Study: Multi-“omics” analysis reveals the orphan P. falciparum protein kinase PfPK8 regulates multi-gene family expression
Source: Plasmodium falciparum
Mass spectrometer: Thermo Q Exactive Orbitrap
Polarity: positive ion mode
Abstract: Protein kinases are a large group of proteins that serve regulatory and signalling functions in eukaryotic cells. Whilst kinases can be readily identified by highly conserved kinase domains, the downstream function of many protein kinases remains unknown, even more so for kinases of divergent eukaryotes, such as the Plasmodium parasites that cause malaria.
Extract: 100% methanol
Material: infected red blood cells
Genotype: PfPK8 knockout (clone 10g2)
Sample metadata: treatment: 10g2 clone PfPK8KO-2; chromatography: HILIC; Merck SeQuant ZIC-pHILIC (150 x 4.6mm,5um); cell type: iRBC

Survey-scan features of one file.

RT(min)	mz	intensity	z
5.82	1205.325	4.0e5	-
5.82	823.758	2.5e5	-
5.83	904.829	1.9e5	-
5.85	761.440	7.9e5	-
5.85	86.066	6.3e5	-
5.85	343.161	4.4e5	-
5.85	219.134	3.6e5	-
5.86	340.348	6.6e5	-
5.86	177.127	5.1e5	-
5.86	983.271	3.9e5	-
5.86	177.091	1.6e5	-
5.88	171.149	6.6e5	-
5.88	238.114	2.3e5	-
5.89	104.070	4.1e5	-
5.89	701.559	3.8e5	-
5.89	606.553	2.1e5	-
5.91	87.511	8.4e5	-
5.91	86.066	6.6e5	-
5.91	86.177	2.1e5	-
5.93	1131.307	6.9e5	-
5.93	982.275	6.2e5	1
5.93	1128.312	6.1e5	1
5.93	1203.331	5.5e5	-
5.93	756.483	2.2e5	-
5.93	664.585	2.1e5	-
5.94	862.785	3.8e5	-
5.96	788.768	6.7e5	-
5.96	980.276	6.5e5	-
5.96	729.526	4.5e5	-
5.96	624.556	4.0e5	-
5.96	786.752	2.4e5	-
5.96	369.240	2.1e5	-
5.96	926.815	2.0e5	-
5.96	434.243	1.8e5	-
5.96	759.223	1.7e5	-
5.96	302.305	1.7e5	-
5.96	116.070	1.3e5	-
5.97	802.629	7.4e5	-
5.97	788.460	5.9e5	-
5.97	816.639	3.3e5	-
5.97	834.236	2.1e5	-
5.97	684.204	2.0e5	-
5.97	219.134	2.0e5	-
5.97	321.315	1.9e5	-
5.99	1205.326	3.8e5	-
5.99	689.559	1.6e5	-
6.01	797.587	4.3e5	-
6.01	675.676	1.5e5	-
6.02	1132.307	4.3e5	-
6.02	190.107	1.8e5	-
6.04	760.770	7.8e5	-
6.04	151.096	6.1e5	-
6.04	86.066	5.8e5	-
6.04	907.259	4.2e5	-
6.05	760.701	9.9e5	-
6.05	87.176	6.2e5	-
6.05	214.090	4.8e5	-
6.05	124.087	4.0e5	-
6.05	753.562	3.5e5	-
6.05	615.572	3.3e5	-
6.05	1058.292	3.3e5	-
6.05	234.133	1.6e5	-
6.07	691.510	4.0e5	-
6.07	86.952	3.5e5	-
6.07	764.530	2.9e5	-
6.07	274.274	2.1e5	-
6.07	338.319	1.7e5	-
6.08	223.096	5.5e5	-
6.08	862.783	3.4e5	-
6.08	250.118	3.3e5	-
6.08	816.643	3.2e5	-
6.08	215.128	1.6e5	-
6.10	615.403	2.0e5	-
6.10	852.789	1.3e5	-
6.12	1130.310	7.8e5	-
6.12	841.713	2.3e5	-
6.12	401.341	1.8e5	-
6.13	815.628	2.8e5	-
6.13	220.118	1.4e5	-
6.15	440.250	7.3e5	-
6.15	923.786	4.3e5	-
6.15	735.641	1.9e5	-
6.16	663.574	2.9e5	-
6.16	1206.322	2.8e5	-
6.16	522.356	2.6e5	-
6.16	318.191	1.5e5	-
6.16	797.587	1.5e5	-
6.16	90.520	1.2e5	-
6.18	302.150	3.5e5	-
6.18	735.505	2.0e5	-
6.18	706.595	1.9e5	-
6.18	886.782	1.6e5	-
6.20	192.138	1.6e5	-
6.20	265.179	1.4e5	-
6.21	615.403	3.0e5	-
6.23	803.634	4.3e5	-
6.23	350.316	1.5e5	-
6.24	87.847	3.9e5	-
6.26	87.735	1.3e6	-
6.26	86.066	4.6e5	-
6.26	87.176	4.4e5	-
6.26	86.178	1.8e5	-
6.27	605.548	7.4e5	-
6.27	761.733	5.3e5	-
6.27	228.196	4.9e5	-
6.27	144.138	4.8e5	-
6.27	584.525	3.8e5	-
6.27	90.409	3.0e5	-
6.27	649.631	2.9e5	-
6.27	453.343	2.8e5	-
6.27	300.290	2.7e5	-
6.27	759.502	1.7e5	-
6.27	234.133	1.7e5	-
6.27	471.354	1.5e5	-
6.27	288.289	1.3e5	-
6.29	251.164	2.9e5	-
6.30	615.573	2.8e5	-
6.30	171.101	2.8e5	-
6.30	177.091	2.8e5	-
6.30	664.586	2.7e5	-
6.32	161.096	3.5e5	-
6.32	832.240	1.5e5	-
6.34	418.201	5.4e5	-
6.34	627.575	4.0e5	-
6.34	243.170	1.5e5	-
6.34	336.201	1.5e5	-
6.35	90.409	3.2e5	-
6.35	278.160	1.2e5	-
6.37	86.066	3.9e5	-
6.37	907.258	2.8e5	-
6.37	821.743	2.6e5	-
6.39	650.642	3.3e5	-
6.42	87.847	2.6e5	-
6.45	1055.296	5.1e5	-
6.45	87.511	3.9e5	-
6.45	116.070	2.4e5	-
6.45	643.603	2.3e5	-
6.45	729.525	2.1e5	-
6.45	101.071	1.2e5	-
6.46	788.770	4.7e5	-
6.46	761.735	4.0e5	-
6.46	794.723	1.3e5	-
6.48	738.506	3.7e5	-
6.48	250.118	3.4e5	-
6.48	776.550	1.4e5	-
6.48	884.770	1.3e5	-
6.49	87.732	3.8e5	-
6.51	219.134	1.7e5	-
6.53	896.769	1.3e6	-
6.53	812.675	4.4e5	-
6.53	87.511	3.5e5	-
6.53	168.123	2.8e5	-
6.53	304.175	2.4e5	-
6.53	983.274	2.3e5	-
6.53	708.544	2.2e5	-
6.53	950.815	2.1e5	-
6.53	315.284	2.0e5	-
6.53	608.523	1.7e5	-
6.54	357.283	3.9e5	-
6.54	888.798	2.7e5	-
6.56	151.096	6.4e5	-
6.56	1206.324	3.4e5	-
6.56	1030.803	2.4e5	-
6.56	927.817	2.4e5	-
6.56	278.160	1.2e5	-
6.56	220.118	1.1e5	-
6.57	877.803	1.3e6	1
6.57	873.773	1.3e6	-
6.57	820.737	5.3e5	-
6.57	786.533	3.5e5	-
6.57	858.754	2.9e5	-
6.57	90.633	2.7e5	-
6.57	132.964	1.2e5	-
6.59	924.799	7.3e5	-
6.59	87.621	7.2e5	-
6.59	860.768	4.0e5	1
6.59	284.222	2.4e5	-
6.60	314.280	9.6e5	-
6.60	846.754	9.3e5	1
6.60	862.784	5.8e5	1
6.60	894.752	5.3e5	1
6.60	1202.332	4.3e5	-
6.60	845.740	3.7e5	-
6.60	923.787	3.7e5	-
6.60	172.170	3.2e5	-
6.60	868.738	3.2e5	-
6.60	852.791	2.8e5	-
6.60	810.529	1.5e5	-
6.60	157.086	1.2e5	-
6.62	144.982	1.1e6	-
6.62	849.773	9.2e5	-
6.62	87.400	7.5e5	-
6.62	871.757	6.2e5	-
6.62	920.766	3.7e5	-
6.62	90.409	3.5e5	-
6.62	302.305	3.2e5	-
6.62	1058.293	2.3e5	-
6.62	808.739	1.1e5	-
6.64	578.522	2.4e5	-
6.65	925.804	5.0e5	-
